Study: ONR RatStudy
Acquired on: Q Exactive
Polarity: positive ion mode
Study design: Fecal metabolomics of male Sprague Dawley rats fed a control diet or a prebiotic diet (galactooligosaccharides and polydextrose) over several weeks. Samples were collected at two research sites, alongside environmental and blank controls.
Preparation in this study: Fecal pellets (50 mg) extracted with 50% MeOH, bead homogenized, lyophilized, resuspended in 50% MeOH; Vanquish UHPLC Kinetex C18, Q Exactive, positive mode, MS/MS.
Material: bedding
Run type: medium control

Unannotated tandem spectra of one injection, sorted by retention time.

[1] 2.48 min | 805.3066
mz | 399.1417 | 429.1524 | 400.1457 | 430.1566 | 202.0596
rel_int | 100 | 40 | 19 | 9 | 9

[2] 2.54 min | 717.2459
mz | 205.0474 | 325.1045 | 175.0367 | 415.1377 | 279.0838 | 326.1087 | 206.0506 | 294.0870 | 399.1428 | 717.2451 | 137.0598
rel_int | 100 | 43 | 25 | 14 | 11 | 8 | 8 | 8 | 7 | 7 | 5

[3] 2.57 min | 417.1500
mz | 417.1528 | 220.0709 | 167.0703 | 181.0497 | 191.0702 | 189.0524 | 221.0764 | 205.0473 | 131.0492 | 163.0756 | 137.0602 | 233.0802 | 85.0284
rel_int | 100 | 71 | 24 | 22 | 20 | 10 | 9 | 7 | 6 | 5 | 5 | 4 | 4

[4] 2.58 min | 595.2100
mz | 595.2158 | 175.0368 | 197.0811 | 165.0548 | 137.0598 | 319.1175 | 399.1405 | 385.1265 | 167.0706 | 219.0635 | 198.0846 | 320.1224 | 202.0603 | 181.0497 | 85.0284 | 183.0649 | 166.0583 | 485.8935
rel_int | 100 | 59 | 57 | 23 | 22 | 17 | 16 | 14 | 12 | 10 | 7 | 6 | 4 | 3 | 3 | 3 | 3 | 2

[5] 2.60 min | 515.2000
mz | 137.0599 | 177.0548 | 151.0391 | 271.0965 | 149.0602 | 273.1125 | 167.0706 | 121.0648 | 140.0683 | 178.0589 | 272.0997 | 179.0713 | 301.1060 | 147.0444 | 297.1118 | 241.0856 | 285.1120 | 195.0652 | 299.0898 | 107.0494 | 152.0429 | 213.0910 | 165.0550 | 447.3471 | 135.0443 | 133.0283
rel_int | 100 | 85 | 60 | 59 | 31 | 20 | 20 | 16 | 13 | 11 | 11 | 11 | 8 | 8 | 8 | 8 | 7 | 7 | 7 | 7 | 6 | 6 | 6 | 6 | 6 | 5

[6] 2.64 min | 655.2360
mz | 205.0474 | 655.2379 | 397.1275 | 165.0554 | 137.0598 | 428.1452 | 291.0834 | 429.1505 | 175.0365 | 313.8826 | 286.2000 | 121.0640 | 72.9835 | 85.0285 | 161.8746 | 70.0409
rel_int | 100 | 85 | 27 | 26 | 20 | 12 | 11 | 11 | 9 | 7 | 6 | 6 | 5 | 5 | 5 | 5

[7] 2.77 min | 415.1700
mz | 245.0697 | 263.0803 | 415.1662 | 227.0592 | 246.0732 | 264.0835
rel_int | 100 | 51 | 30 | 27 | 8 | 6

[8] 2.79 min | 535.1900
mz | 203.0703 | 137.0597 | 161.0598 | 175.0755 | 215.0705 | 179.0708 | 147.0443 | 205.0470 | 297.1126 | 185.0591 | 153.0548 | 177.0547 | 55.0184 | 340.1297 | 204.0737 | 325.1076 | 307.0950 | 299.0611 | 381.1330 | 277.0854 | 191.0701 | 333.1122 | 339.1235 | 310.1183 | 283.0965 | 173.0601 | 162.0670 | 167.0707 | 188.0471 | 309.1114 | 119.0496 | 201.0542 | 358.1417 | 279.1013 | 151.0756 | 323.1275
rel_int | 100 | 64 | 29 | 21 | 19 | 19 | 16 | 16 | 14 | 13 | 13 | 13 | 13 | 12 | 11 | 11 | 11 | 11 | 10 | 10 | 9 | 8 | 8 | 8 | 8 | 8 | 8 | 8 | 8 | 7 | 7 | 7 | 7 | 7 | 6 | 6

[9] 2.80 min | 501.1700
mz | 501.1727 | 426.1283 | 137.0598 | 305.0958 | 121.0646 | 138.0627 | 427.1354 | 304.0900 | 263.0888 | 85.0287 | 303.9320 | 131.0497 | 242.2263 | 205.0487 | 230.0555 | 128.0425
rel_int | 100 | 16 | 12 | 8 | 4 | 4 | 3 | 3 | 3 | 2 | 2 | 2 | 2 | 2 | 2 | 2

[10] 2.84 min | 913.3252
mz | 287.0913 | 175.0363 | 167.0345 | 137.0597 | 205.0474 | 505.1696 | 85.0286
rel_int | 100 | 22 | 13 | 7 | 7 | 4 | 4

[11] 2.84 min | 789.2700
mz | 175.0370 | 121.0648 | 165.0546 | 137.0596 | 471.1272 | 163.0391 | 223.0607 | 301.0701 | 301.1055 | 167.0705 | 789.2674 | 341.1563 | 151.0391 | 85.0288 | 197.0806 | 399.1414 | 650.7838 | 177.0558 | 545.3578 | 263.0473 | 52.8965
rel_int | 100 | 57 | 41 | 38 | 24 | 24 | 15 | 14 | 13 | 12 | 12 | 12 | 11 | 10 | 9 | 8 | 8 | 7 | 7 | 6 | 5

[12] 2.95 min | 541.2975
mz | 541.2985 | 137.0599 | 165.0548 | 363.2512 | 121.0649 | 361.2367 | 151.0393 | 167.0703 | 161.0601 | 138.0632 | 127.0752 | 163.0753 | 364.2544 | 193.0861 | 151.0755 | 121.0283 | 203.0525 | 183.0655 | 175.0754 | 191.0705 | 195.0999 | 131.0491 | 310.1186 | 153.0549 | 359.1487 | 304.2595 | 123.0437 | 155.0706 | 315.2240 | 120.9619
rel_int | 100 | 46 | 29 | 27 | 27 | 16 | 15 | 13 | 10 | 10 | 9 | 8 | 8 | 8 | 8 | 8 | 4 | 3 | 3 | 3 | 3 | 3 | 2 | 2 | 2 | 2 | 2 | 2 | 2 | 2

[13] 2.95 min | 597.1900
mz | 167.0705 | 175.0368 | 597.1948 | 219.0628 | 191.0701 | 179.0708 | 181.0494 | 385.1270 | 137.0600 | 205.0476 | 211.0967 | 205.0855 | 131.0497 | 177.0543 | 399.1432 | 193.0864 | 121.0650 | 207.0654 | 147.0447 | 567.1919 | 161.0598 | 163.0750
rel_int | 100 | 50 | 45 | 24 | 22 | 20 | 18 | 17 | 15 | 15 | 14 | 7 | 7 | 6 | 6 | 6 | 6 | 6 | 6 | 5 | 5 | 4

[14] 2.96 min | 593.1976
mz | 593.1981 | 159.0416 | 175.0368 | 165.0547 | 181.0495 | 137.0596 | 167.0703 | 340.1325 | 73.0473 | 161.0599 | 177.0546 | 261.0750 | 310.1177 | 205.0483 | 328.1299 | 355.0699 | 151.0387 | 285.0070 | 91.0574 | 153.0544 | 189.9975
rel_int | 100 | 35 | 25 | 20 | 20 | 15 | 8 | 7 | 7 | 6 | 6 | 6 | 5 | 5 | 5 | 4 | 4 | 4 | 4 | 4 | 3

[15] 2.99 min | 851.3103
mz | 205.0473 | 441.1515 | 175.0369 | 471.1628 | 165.0553 | 137.0599 | 401.1199 | 167.0715 | 189.0523 | 206.0508 | 494.8358 | 306.0213 | 361.0778 | 709.8708 | 415.1350 | 602.4839 | 365.8467
rel_int | 100 | 20 | 16 | 16 | 9 | 7 | 6 | 6 | 6 | 5 | 5 | 5 | 5 | 5 | 4 | 4 | 4

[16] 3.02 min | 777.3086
mz | 159.0419 | 175.0367 | 397.1628 | 777.3122 | 160.0457 | 137.0599 | 165.0553 | 356.1227 | 163.0390 | 167.0703 | 176.0402 | 204.0754
rel_int | 100 | 58 | 14 | 12 | 8 | 7 | 6 | 6 | 5 | 5 | 5 | 5

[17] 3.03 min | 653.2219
mz | 189.0524 | 428.1452 | 653.2210 | 205.0472 | 429.1504 | 190.0564 | 137.0597 | 293.1717 | 183.0655
rel_int | 100 | 21 | 20 | 19 | 9 | 8 | 6 | 4 | 4

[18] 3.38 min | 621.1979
mz | 426.1300 | 621.1965 | 175.0370 | 131.0497 | 427.1333 | 137.0601 | 230.0536 | 167.0707 | 411.1047 | 107.0494 | 433.2190 | 242.0554 | 177.0538
rel_int | 100 | 58 | 28 | 27 | 27 | 13 | 10 | 6 | 6 | 6 | 5 | 5 | 4

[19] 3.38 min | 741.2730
mz | 175.0368 | 205.0479 | 741.2693 | 137.0603 | 167.0708 | 153.0547 | 206.0517 | 299.0632 | 439.1337 | 121.0652 | 176.0405 | 401.2002 | 161.0596 | 453.1539
rel_int | 100 | 55 | 14 | 13 | 6 | 6 | 6 | 6 | 5 | 5 | 5 | 5 | 4 | 4

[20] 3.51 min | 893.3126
mz | 165.0550 | 121.0650 | 205.0476 | 151.0392 | 166.0584
rel_int | 100 | 50 | 19 | 10 | 7

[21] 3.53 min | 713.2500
mz | 165.0549 | 121.0650 | 137.0601 | 166.0584 | 349.1993 | 151.0395
rel_int | 100 | 42 | 11 | 9 | 5 | 4

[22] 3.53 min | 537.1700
mz | 165.0550 | 121.0650 | 167.0704 | 121.0287 | 151.0392 | 245.0810 | 217.0867 | 137.0601 | 399.1430 | 367.1176 | 181.0497 | 299.0622 | 95.0493 | 166.0584 | 107.0496 | 339.1230 | 307.0959 | 368.1223 | 279.1008 | 131.0494 | 123.0442 | 340.1302 | 161.0600 | 331.1175 | 163.0754 | 167.0563
rel_int | 100 | 65 | 40 | 32 | 31 | 30 | 26 | 24 | 17 | 16 | 16 | 12 | 12 | 10 | 10 | 9 | 8 | 8 | 8 | 7 | 7 | 6 | 6 | 5 | 5 | 5

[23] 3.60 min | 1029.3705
mz | 175.0371 | 205.0477 | 399.1431 | 167.0705 | 385.1280 | 176.0406 | 137.0602 | 207.0661 | 219.0624 | 181.0498 | 372.0933 | 426.8206 | 81.0555
rel_int | 100 | 38 | 24 | 18 | 16 | 7 | 7 | 6 | 6 | 5 | 4 | 4 | 4

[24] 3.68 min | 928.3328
mz | 121.0649 | 165.0549 | 151.0392 | 225.0760 | 193.0500 | 167.0708 | 137.0600 | 121.0286 | 122.0682 | 181.0497 | 349.1992 | 166.0580
rel_int | 100 | 61 | 22 | 16 | 9 | 9 | 9 | 6 | 6 | 5 | 5 | 4

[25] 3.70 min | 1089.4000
mz | 205.0474 | 137.0601 | 175.0374 | 167.0706 | 249.0737 | 218.0564 | 207.0645 | 191.0704 | 565.6639 | 462.4071 | 285.1123 | 53.9576 | 62.8923
rel_int | 100 | 32 | 11 | 9 | 9 | 9 | 8 | 8 | 6 | 5 | 5 | 4 | 4

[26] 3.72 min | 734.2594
mz | 177.0549 | 121.0650 | 137.0598 | 145.0287 | 178.0585 | 121.0287 | 167.0708 | 181.0500 | 122.0679 | 161.0601
rel_int | 100 | 71 | 17 | 13 | 9 | 8 | 6 | 5 | 4 | 4

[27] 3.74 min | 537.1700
mz | 137.0599 | 177.0548 | 167.0703 | 121.0287 | 121.0650 | 245.0810 | 138.0632 | 399.1451 | 310.1148 | 217.0872 | 299.0617 | 161.0598 | 145.0286 | 178.0578 | 151.0755 | 175.0755 | 181.0499 | 309.1117 | 131.0494 | 339.1210 | 219.0653 | 107.0492 | 189.0914 | 367.1175 | 119.0491 | 187.0756 | 167.0558 | 300.0630 | 151.0392 | 466.1509 | 246.0846 | 338.1118 | 456.1530 | 311.1220 | 168.0733 | 191.0708
rel_int | 100 | 60 | 57 | 50 | 40 | 35 | 18 | 17 | 17 | 16 | 15 | 15 | 14 | 13 | 13 | 12 | 11 | 11 | 10 | 10 | 9 | 9 | 9 | 9 | 8 | 8 | 8 | 8 | 8 | 8 | 8 | 7 | 7 | 7 | 7 | 7

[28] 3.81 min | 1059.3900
mz | 205.0477 | 175.0364 | 207.0655 | 206.0512 | 167.0704 | 415.1389 | 131.0495 | 232.0717 | 137.0598 | 209.0816 | 121.0286 | 953.0347 | 176.0431
rel_int | 100 | 36 | 22 | 12 | 9 | 9 | 8 | 7 | 7 | 6 | 6 | 6 | 5

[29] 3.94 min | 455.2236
mz | 455.2217 | 211.0943 | 267.1205 | 409.2572 | 189.1129 | 125.0963 | 245.1381 | 97.1013 | 121.0647 | 268.1214 | 212.0966 | 171.1006 | 410.2570 | 107.0851 | 133.1007
rel_int | 100 | 25 | 19 | 9 | 7 | 6 | 5 | 4 | 4 | 3 | 2 | 2 | 2 | 1 | 1

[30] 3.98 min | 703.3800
mz | 373.1991 | 374.2025 | 355.1877 | 353.1722
rel_int | 100 | 21 | 10 | 10

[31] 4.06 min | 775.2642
mz | 161.0599 | 193.0860 | 133.0652 | 105.0699 | 205.0474 | 637.2264 | 167.0708 | 191.0707 | 162.0635 | 137.0601 | 446.1498 | 445.1467 | 121.0285 | 639.8098 | 195.0664 | 691.7182 | 179.0690 | 383.1106 | 284.8830 | 638.7299 | 155.0705
rel_int | 100 | 45 | 28 | 19 | 19 | 17 | 16 | 15 | 6 | 6 | 6 | 6 | 5 | 5 | 5 | 5 | 4 | 4 | 4 | 4 | 4

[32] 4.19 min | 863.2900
mz | 335.0916 | 367.1181 | 336.0950 | 307.0952 | 137.0598 | 121.0284 | 289.0850 | 327.1212 | 261.0919 | 317.0799 | 368.1197 | 177.0537 | 167.0712 | 325.1095 | 292.0727 | 542.8223
rel_int | 100 | 45 | 30 | 20 | 17 | 14 | 12 | 7 | 6 | 5 | 5 | 5 | 5 | 5 | 4 | 4

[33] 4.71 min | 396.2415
mz | 373.2269 | 355.2169 | 337.2053 | 319.1945 | 374.2304 | 356.2203 | 338.2088 | 396.2432 | 243.0898 | 320.1971
rel_int | 100 | 90 | 28 | 20 | 20 | 18 | 6 | 5 | 5 | 4

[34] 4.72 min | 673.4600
mz | 339.2513 | 357.2041 | 340.2547 | 358.2073
rel_int | 100 | 23 | 18 | 5

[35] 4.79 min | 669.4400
mz | 335.2193 | 357.2029 | 336.2230 | 358.2074 | 325.2727 | 109.1014 | 95.0853
rel_int | 100 | 94 | 26 | 19 | 10 | 6 | 4

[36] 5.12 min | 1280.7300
mz | 337.1774 | 338.1807 | 339.1927
rel_int | 100 | 17 | 10

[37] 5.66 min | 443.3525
mz | 443.3564 | 95.0856 | 81.0701 | 57.0704 | 109.1014 | 97.1013 | 69.0702 | 83.0858 | 187.1115 | 71.0858 | 135.1170 | 67.0547 | 107.0858 | 263.2359 | 239.1796 | 93.0702 | 107.0493 | 245.2281 | 121.1012 | 147.1165 | 425.3410 | 133.1011 | 123.1167 | 175.1484 | 111.1170 | 105.0701 | 161.1328 | 85.1014 | 99.0805 | 149.1328 | 137.1327 | 127.1118 | 55.0548 | 151.1484 | 125.0963 | 163.1482
rel_int | 100 | 100 | 86 | 76 | 74 | 71 | 60 | 59 | 55 | 46 | 45 | 44 | 42 | 41 | 41 | 39 | 37 | 36 | 35 | 34 | 32 | 30 | 29 | 28 | 27 | 26 | 25 | 25 | 25 | 25 | 24 | 23 | 22 | 21 | 20 | 20

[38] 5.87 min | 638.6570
mz | 310.3094 | 309.3262 | 327.3367 | 593.5994 | 311.3134 | 594.6011 | 328.3393
rel_int | 100 | 37 | 31 | 16 | 13 | 7 | 6

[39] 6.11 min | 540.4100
mz | 283.2806 | 284.2851 | 282.2789 | 300.3085 | 281.2954 | 282.3012 | 301.3117 | 299.3059 | 89.0600 | 285.2886
rel_int | 100 | 60 | 36 | 25 | 19 | 18 | 16 | 11 | 10 | 8

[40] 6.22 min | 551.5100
mz | 282.2784 | 296.2566 | 295.2734 | 281.2950 | 551.5139 | 299.3057 | 313.2853 | 283.2826 | 297.2615 | 481.8510 | 293.1459 | 139.1548 | 89.0603
rel_int | 100 | 68 | 47 | 32 | 22 | 18 | 17 | 10 | 9 | 5 | 5 | 5 | 4
